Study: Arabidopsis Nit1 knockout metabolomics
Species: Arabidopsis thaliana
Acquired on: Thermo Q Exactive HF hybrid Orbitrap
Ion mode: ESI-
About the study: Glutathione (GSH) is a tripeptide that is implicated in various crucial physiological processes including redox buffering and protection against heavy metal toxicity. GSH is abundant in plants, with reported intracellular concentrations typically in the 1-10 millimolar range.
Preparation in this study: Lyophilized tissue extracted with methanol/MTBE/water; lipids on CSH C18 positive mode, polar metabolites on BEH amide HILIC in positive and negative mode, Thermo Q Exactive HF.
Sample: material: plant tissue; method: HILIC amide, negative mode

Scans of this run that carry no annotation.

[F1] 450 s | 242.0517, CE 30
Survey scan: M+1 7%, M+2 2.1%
61.9870,100

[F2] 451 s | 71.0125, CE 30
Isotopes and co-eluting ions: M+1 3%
53.0018,2; 71.0126,100

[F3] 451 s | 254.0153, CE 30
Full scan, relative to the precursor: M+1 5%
61.9870,100

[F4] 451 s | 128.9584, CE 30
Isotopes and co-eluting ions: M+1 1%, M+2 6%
57.0333,31; 67.0176,100; 117.9348,20

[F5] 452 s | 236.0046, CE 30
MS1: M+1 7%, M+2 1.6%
61.9870,100; 142.9977,10

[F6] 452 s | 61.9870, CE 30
61.9870,100

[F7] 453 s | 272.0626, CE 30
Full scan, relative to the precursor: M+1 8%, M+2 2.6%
61.9870,100

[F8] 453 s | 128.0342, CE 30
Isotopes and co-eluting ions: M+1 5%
53.0143,1; 65.5415,1; 82.0283,1; 128.0342,100

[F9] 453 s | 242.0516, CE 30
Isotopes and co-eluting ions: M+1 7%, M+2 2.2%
61.9870,100

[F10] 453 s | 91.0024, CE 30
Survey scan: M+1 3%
61.6180,100

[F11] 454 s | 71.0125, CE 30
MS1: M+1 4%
65.6731,2; 68.9971,2; 71.0126,100

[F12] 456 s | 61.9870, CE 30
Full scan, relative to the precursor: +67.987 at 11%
61.9870,100

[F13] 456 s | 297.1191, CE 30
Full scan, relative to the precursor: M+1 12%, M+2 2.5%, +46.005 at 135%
59.0125,100; 71.0126,65; 73.0283,8; 85.0282,11; 87.0074,4; 89.0232,90; 101.0232,56; 113.0233,37; 119.0338,45; 135.0653,43; 143.0340,9; 161.0449,21; 179.0553,24; 297.1192,81

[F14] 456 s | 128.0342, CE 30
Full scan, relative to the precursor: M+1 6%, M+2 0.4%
82.0285,1; 128.0342,100

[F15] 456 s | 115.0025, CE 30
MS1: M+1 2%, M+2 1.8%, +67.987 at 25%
59.0125,7; 62.3269,3; 71.0125,20; 87.0075,100

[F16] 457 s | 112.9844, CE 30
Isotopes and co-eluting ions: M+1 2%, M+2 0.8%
57.0333,22; 60.9182,14; 74.6890,13; 85.0282,100; 87.4711,15

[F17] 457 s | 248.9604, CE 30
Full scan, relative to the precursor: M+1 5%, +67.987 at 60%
112.9845,100

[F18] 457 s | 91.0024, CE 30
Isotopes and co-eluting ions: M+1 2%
59.1888,100; 80.8113,68

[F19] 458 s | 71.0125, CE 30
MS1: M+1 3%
53.0019,2; 60.5995,2; 67.4795,2; 71.0125,100

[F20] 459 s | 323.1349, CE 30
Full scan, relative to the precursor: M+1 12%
59.0125,62; 71.0125,34; 85.0282,4; 89.0232,37; 95.0127,3; 101.0232,30; 113.0232,16; 113.0342,4; 119.0339,20; 143.0341,3; 149.0446,5; 179.0552,2; 189.0187,2; 323.1348,100

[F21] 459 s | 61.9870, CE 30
61.9870,100

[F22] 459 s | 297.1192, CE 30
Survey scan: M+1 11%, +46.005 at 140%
59.0125,76; 71.0126,57; 73.0283,7; 85.0284,9; 89.0232,80; 101.0232,50; 105.0183,9; 113.0233,33; 119.0339,42; 135.0653,38; 143.0340,11; 161.0447,22; 179.0554,23; 297.1193,100

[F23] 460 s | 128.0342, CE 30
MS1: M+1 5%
62.1822,1; 74.3882,1; 82.0287,2; 116.1025,1; 128.0343,100

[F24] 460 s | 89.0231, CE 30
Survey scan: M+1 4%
56.5159,6; 59.0126,100; 59.7048,6; 70.1196,6; 71.0124,37; 84.6756,5; 89.0230,46

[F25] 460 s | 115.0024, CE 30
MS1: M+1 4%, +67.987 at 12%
59.0125,15; 71.0125,33; 87.0075,100; 115.0027,8

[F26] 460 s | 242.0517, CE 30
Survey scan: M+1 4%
61.9870,100; 215.7593,3

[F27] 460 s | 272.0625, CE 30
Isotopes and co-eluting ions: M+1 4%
61.9870,100

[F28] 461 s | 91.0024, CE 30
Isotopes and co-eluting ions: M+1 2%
63.6577,89; 65.9615,100

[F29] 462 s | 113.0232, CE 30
55.0177,8; 57.0333,38; 84.0206,11; 85.0283,100

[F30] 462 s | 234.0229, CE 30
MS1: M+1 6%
61.9870,8; 89.0232,7; 131.0342,4; 149.0446,100; 158.0059,4; 216.0127,3; 234.0228,12

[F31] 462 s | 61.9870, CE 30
61.9870,100

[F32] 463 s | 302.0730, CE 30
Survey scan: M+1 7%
61.9870,100

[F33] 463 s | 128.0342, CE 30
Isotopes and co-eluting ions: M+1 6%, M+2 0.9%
55.5529,1; 70.8501,1; 80.1417,1; 128.0342,100

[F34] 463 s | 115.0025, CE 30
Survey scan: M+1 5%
71.0126,100; 98.4343,2; 115.0029,12

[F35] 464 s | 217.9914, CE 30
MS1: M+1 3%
61.9871,2; 71.0125,4; 115.0026,21; 133.0132,100

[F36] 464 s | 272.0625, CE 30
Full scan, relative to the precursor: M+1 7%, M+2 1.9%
61.9871,100

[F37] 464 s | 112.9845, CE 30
66.3698,20; 81.6229,25; 85.0283,100

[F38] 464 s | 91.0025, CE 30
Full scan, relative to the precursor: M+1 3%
53.0469,90; 58.0731,88; 58.9995,90; 61.8963,79; 62.0049,71; 68.9190,72; 69.9340,100; 75.9161,94; 81.0071,91

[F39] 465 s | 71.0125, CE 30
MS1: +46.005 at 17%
71.0125,100

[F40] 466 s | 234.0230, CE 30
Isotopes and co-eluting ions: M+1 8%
61.9870,8; 89.0233,9; 115.0024,3; 131.0341,4; 133.0131,16; 149.0446,100; 158.0059,4; 216.0119,3; 234.0228,9

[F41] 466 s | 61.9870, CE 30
61.9870,100

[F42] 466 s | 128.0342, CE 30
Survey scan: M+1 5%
78.1937,2; 82.0285,2; 124.8717,2; 128.0342,100

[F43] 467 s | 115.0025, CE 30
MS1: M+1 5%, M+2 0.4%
71.0126,100; 115.0026,13

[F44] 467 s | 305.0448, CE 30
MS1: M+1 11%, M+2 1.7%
59.0125,21; 74.0234,24; 115.0027,16; 125.0343,21; 133.0132,91; 155.0820,25; 160.0066,63; 165.0661,45; 181.0614,20; 209.0559,18; 225.0516,77; 253.0466,100; 271.0572,20; 305.0450,55

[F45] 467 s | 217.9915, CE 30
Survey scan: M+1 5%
71.0125,3; 115.0025,20; 133.0132,100

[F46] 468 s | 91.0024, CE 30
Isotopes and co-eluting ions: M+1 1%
55.1100,95; 57.4467,100; 60.9730,91; 76.7296,96; 81.6756,96

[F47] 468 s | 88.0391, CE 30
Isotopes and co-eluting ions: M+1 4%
53.1919,4; 57.0012,4; 73.9332,4; 75.6766,4; 88.0392,100

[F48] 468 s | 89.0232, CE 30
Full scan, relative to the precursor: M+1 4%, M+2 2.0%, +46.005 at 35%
51.8295,5; 59.0126,8; 78.7411,6; 86.0027,6; 89.0233,100

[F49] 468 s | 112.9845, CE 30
51.6341,75; 62.1918,83; 96.2243,100

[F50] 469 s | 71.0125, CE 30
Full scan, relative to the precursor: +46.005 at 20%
53.7105,11; 59.9097,12; 61.9299,10; 71.0125,100

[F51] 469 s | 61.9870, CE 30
61.9870,100

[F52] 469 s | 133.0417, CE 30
71.0126,61; 72.9918,13; 89.0232,7; 115.0025,100

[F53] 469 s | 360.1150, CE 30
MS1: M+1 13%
61.9870,100

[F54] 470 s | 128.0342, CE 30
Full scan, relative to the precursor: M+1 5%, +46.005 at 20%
56.9527,2; 100.9201,2; 123.9492,2; 128.0343,100

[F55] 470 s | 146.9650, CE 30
59.0126,13; 61.9870,100; 85.0282,6; 87.0077,4

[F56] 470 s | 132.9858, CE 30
71.0125,60; 72.9919,11; 89.0232,7; 115.0025,100

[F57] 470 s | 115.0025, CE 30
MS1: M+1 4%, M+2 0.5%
71.0126,100; 115.0026,8

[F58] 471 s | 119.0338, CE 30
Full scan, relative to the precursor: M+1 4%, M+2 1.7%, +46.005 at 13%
61.8938,7; 71.0129,10; 73.0280,8; 74.0247,7; 119.0338,100

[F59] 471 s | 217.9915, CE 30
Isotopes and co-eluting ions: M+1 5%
71.0126,3; 115.0026,22; 133.0132,100

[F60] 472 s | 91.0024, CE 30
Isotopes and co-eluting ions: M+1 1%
50.0355,77; 50.0733,100; 52.9383,81; 53.0360,68; 57.0046,78; 64.0707,75; 68.9374,80; 86.1056,84

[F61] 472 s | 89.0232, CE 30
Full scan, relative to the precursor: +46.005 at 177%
55.5675,7; 59.0126,11; 61.3392,8; 84.2355,8; 89.0231,100

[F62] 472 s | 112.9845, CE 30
67.7315,93; 68.9944,100

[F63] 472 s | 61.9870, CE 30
61.9870,100

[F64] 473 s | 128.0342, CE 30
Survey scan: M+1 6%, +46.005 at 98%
69.3858,2; 82.0288,3; 88.5552,2; 90.1443,2; 116.8330,2; 128.0342,100

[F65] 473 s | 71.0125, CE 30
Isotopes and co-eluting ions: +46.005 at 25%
51.0456,11; 53.6967,13; 71.0124,100

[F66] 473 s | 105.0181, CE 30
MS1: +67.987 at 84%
59.0124,14; 68.9699,9; 72.9919,19; 75.0076,35; 76.0825,9; 105.0180,100

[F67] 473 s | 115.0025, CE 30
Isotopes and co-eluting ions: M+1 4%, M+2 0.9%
71.0125,100; 115.0025,12

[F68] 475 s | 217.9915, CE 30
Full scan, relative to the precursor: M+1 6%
71.0126,4; 115.0026,19; 133.0132,100

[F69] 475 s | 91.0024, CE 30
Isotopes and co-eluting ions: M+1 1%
54.7525,90; 59.5737,100; 68.6346,92; 85.1496,90

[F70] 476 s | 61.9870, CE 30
61.9870,100

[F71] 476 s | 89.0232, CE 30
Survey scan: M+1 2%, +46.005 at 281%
59.0124,11; 72.6852,6; 80.7660,7; 89.0232,100

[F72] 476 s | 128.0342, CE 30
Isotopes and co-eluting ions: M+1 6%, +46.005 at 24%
63.3722,2; 67.6320,2; 97.1672,2; 128.0342,100

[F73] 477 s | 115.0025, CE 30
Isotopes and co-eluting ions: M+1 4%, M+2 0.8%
71.0125,100; 115.0025,15

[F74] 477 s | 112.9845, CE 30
56.6269,66; 61.6110,63; 76.8166,70; 78.9306,66; 85.0278,100; 96.4508,66

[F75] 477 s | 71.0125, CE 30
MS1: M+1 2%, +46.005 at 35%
71.0125,100

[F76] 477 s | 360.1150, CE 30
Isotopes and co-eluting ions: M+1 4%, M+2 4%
61.9870,100

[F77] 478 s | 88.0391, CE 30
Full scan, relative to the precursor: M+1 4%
71.0126,1; 88.0392,100

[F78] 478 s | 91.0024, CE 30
53.9023,79; 72.9915,100; 82.8660,79

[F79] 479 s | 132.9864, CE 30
71.0126,57; 72.9918,12; 89.0233,8; 115.0026,100

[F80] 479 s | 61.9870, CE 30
61.9870,100

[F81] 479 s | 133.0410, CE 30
71.0125,59; 72.9918,12; 89.0231,8; 115.0026,100

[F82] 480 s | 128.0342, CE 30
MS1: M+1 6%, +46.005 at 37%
58.9041,2; 82.0287,3; 86.0237,2; 104.0234,1; 128.0343,100

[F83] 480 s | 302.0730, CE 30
61.9870,100

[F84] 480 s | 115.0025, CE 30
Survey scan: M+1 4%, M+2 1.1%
71.0126,100; 115.0028,12

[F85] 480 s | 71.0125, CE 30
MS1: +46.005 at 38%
71.0125,100

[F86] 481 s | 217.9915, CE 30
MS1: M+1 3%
71.0125,4; 115.0026,23; 133.0132,100

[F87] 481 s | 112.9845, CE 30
62.8350,71; 68.9947,85; 85.0284,100; 99.0446,85

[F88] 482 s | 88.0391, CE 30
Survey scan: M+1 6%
51.4684,1; 84.4970,2; 88.0391,100

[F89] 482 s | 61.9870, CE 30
61.9870,100

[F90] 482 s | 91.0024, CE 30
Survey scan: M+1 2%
72.7403,100; 78.7376,88

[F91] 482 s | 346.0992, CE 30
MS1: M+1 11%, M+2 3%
61.9870,100
